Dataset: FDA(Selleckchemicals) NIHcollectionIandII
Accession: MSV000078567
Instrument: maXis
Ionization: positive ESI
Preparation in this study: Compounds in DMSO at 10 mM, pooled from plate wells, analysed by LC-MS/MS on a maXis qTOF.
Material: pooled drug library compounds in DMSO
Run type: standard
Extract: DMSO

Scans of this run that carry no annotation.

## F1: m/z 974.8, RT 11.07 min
227.0:100 838.8:34 770.9:31 430.9:29 362.9:27 906.8:25 702.9:22 566.9:13 159.0:13 703.9:10

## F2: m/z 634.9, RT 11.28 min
362.9:100 227.0:93 430.9:63 159.0:55 498.9:20 294.9:17 632.4:13 472.9:11 384.2:10 310.3:10

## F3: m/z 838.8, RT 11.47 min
227.0:100 566.9:85 702.9:56 430.9:48 634.9:39 294.9:31 770.9:30 362.9:29 498.9:22 159.0:18

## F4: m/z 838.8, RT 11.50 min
227.0:100 702.9:50 566.9:39 430.9:36 362.9:30 634.9:21 159.0:15 498.9:14 294.9:10 838.8:10

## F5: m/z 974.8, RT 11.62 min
226.9:100 702.9:34 770.9:30 838.8:25 362.9:23 430.9:22 566.9:14 974.8:13 159.0:12 634.9:11

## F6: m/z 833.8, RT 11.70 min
227.0:100 634.9:42 362.9:32 159.0:29 566.9:28 702.9:14 294.9:13 352.9:12 430.9:12 135.1:10

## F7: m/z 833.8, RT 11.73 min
226.9:100 362.9:25 770.8:25 430.9:24 702.9:22 566.9:18 159.0:12 498.9:11 228.0:9 694.9:8

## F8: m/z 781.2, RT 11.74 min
781.2:100 779.6:12 227.0:11 160.0:9 498.9:9 447.3:8 430.9:8 781.3:8 294.9:7 362.9:7

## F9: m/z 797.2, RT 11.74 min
797.2:100 362.9:27 227.0:24 317.9:17 566.9:16 302.7:11 158.1:10 229.0:10 184.9:9 200.9:9

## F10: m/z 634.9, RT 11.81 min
227.0:100 362.9:61 159.0:53 430.9:48 498.9:20 228.0:14 294.9:12 634.9:9 159.0:8 431.9:8

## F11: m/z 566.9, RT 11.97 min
227.0:100 362.9:87 159.0:55 430.9:52 294.9:32 498.9:18 431.9:10 228.0:8 369.9:7 500.9:7

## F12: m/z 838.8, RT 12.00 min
227.0:100 566.9:57 430.9:53 702.9:52 362.9:44 634.9:30 770.9:28 294.9:19 159.0:18 498.9:15

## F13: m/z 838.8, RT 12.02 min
227.0:100 702.9:40 566.9:40 430.9:32 634.9:26 362.9:20 159.0:20 838.8:13 838.9:11 498.9:9

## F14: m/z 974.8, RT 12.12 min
227.0:100 362.9:29 430.9:29 770.8:27 702.9:25 838.8:24 634.9:17 159.0:16 294.9:14 906.8:13

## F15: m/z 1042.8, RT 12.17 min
227.0:100 362.9:39 430.9:37 294.9:22 770.8:20 838.8:17 906.8:16 159.0:10 976.8:10 983.7:9

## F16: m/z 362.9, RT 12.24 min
227.0:100 159.0:74 91.0:8 228.0:8 210.1:5 171.8:5 260.0:5 360.3:4 363.2:4 59.9:4

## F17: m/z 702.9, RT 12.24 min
226.9:100 430.9:70 159.0:48 362.9:20 498.9:18 566.9:16 294.9:9 364.9:9 699.0:7 702.9:7

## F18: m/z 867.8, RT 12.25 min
227.0:100 362.9:19 430.9:18 498.9:17 159.0:15 676.9:13 694.8:11 263.1:9 422.9:9 352.9:9

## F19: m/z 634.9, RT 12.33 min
227.0:100 430.9:69 159.0:44 362.9:43 294.9:18 363.9:16 498.9:15 566.9:15 634.9:10 228.0:8

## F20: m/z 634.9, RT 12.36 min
226.9:100 362.9:81 159.0:79 430.9:74 294.9:26 498.9:25 228.0:12 161.0:8 364.9:8 568.9:8

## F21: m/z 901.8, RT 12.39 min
227.0:100 770.8:28 362.9:27 566.9:24 498.9:20 838.8:20 634.9:19 159.0:15 430.9:14 702.9:12

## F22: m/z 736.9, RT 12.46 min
227.0:100 362.9:36 430.9:32 634.9:22 736.5:21 566.9:15 702.9:12 294.9:11 363.9:10 161.0:10

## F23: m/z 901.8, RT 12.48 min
227.0:100 362.9:51 430.9:45 770.9:31 702.9:30 294.9:23 498.9:23 634.9:21 838.8:19 227.9:17

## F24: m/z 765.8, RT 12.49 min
226.9:100 430.9:56 159.0:49 362.9:45 566.9:34 498.9:21 634.9:17 490.9:14 216.9:11 693.9:11

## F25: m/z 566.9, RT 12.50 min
227.0:100 362.9:85 430.9:61 159.0:39 294.9:32 498.9:11 227.9:9 566.9:7 229.0:6 431.9:5

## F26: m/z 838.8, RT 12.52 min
227.0:100 430.9:41 362.9:41 566.9:41 702.9:36 634.9:21 159.0:12 228.0:11 770.9:11 498.9:10

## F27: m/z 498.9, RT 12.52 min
227.0:100 362.9:30 159.0:20 496.3:9 294.9:7 228.0:7 229.0:5 467.3:4 497.4:4 457.3:4
